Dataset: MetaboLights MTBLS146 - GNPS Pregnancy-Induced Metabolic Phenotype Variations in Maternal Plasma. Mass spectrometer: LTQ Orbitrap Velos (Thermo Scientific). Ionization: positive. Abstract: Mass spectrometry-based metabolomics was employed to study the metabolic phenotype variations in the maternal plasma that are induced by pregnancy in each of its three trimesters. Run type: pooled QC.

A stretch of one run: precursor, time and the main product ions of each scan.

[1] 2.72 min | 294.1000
- 132.0995 | 18.30
- 133.1140 | 8.07
- 160.0882 | 100.00
- 161.0784 | 69.58
- 247.1391 | 7.84
- 248.1683 | 10.06

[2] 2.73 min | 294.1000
- 132.0661 | 18.81
- 133.0896 | 8.06
- 160.0656 | 100.00
- 161.0676 | 57.81
- 247.1609 | 7.34
- 248.1284 | 8.73

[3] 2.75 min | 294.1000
- 132.1380 | 16.86
- 133.0947 | 10.30
- 160.0731 | 100.00
- 161.0613 | 73.63
- 247.1281 | 6.95
- 248.1346 | 11.80

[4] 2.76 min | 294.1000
- 132.0883 | 18.36
- 133.0836 | 9.84
- 160.0553 | 100.00
- 161.0556 | 72.61
- 247.0977 | 6.85
- 248.1010 | 11.36

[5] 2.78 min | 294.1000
- 132.0943 | 17.98
- 133.0790 | 7.10
- 160.0709 | 100.00
- 161.0543 | 64.11
- 247.1079 | 6.97
- 248.1204 | 8.83

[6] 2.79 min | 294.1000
- 132.1039 | 18.14
- 133.1197 | 8.76
- 160.1116 | 100.00
- 161.0749 | 76.66
- 247.1899 | 7.22
- 248.1619 | 12.42

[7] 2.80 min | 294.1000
- 132.1021 | 17.92
- 133.0933 | 7.85
- 160.0643 | 100.00
- 161.0509 | 63.18
- 247.1512 | 6.16
- 248.1357 | 10.06

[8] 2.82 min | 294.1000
- 132.0945 | 18.74
- 133.1105 | 8.54
- 160.0813 | 100.00
- 161.0548 | 71.97
- 247.1301 | 6.19
- 248.1509 | 10.21

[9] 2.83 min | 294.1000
- 132.0795 | 18.54
- 133.0717 | 10.31
- 160.0833 | 100.00
- 161.0400 | 73.97
- 247.1270 | 5.72
- 248.1169 | 10.71

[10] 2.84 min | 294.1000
- 132.0926 | 18.80
- 133.1342 | 8.45
- 160.1236 | 100.00
- 161.0644 | 63.23
- 247.1495 | 7.59
- 248.1859 | 9.12

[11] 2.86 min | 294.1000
- 132.0998 | 16.19
- 133.1198 | 7.55
- 160.1302 | 100.00
- 161.0857 | 53.22
- 247.1333 | 6.86
- 248.1672 | 8.89

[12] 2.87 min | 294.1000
- 132.0692 | 17.07
- 133.1021 | 6.63
- 160.0738 | 100.00
- 161.0635 | 58.15
- 247.1419 | 7.46
- 248.1541 | 8.75
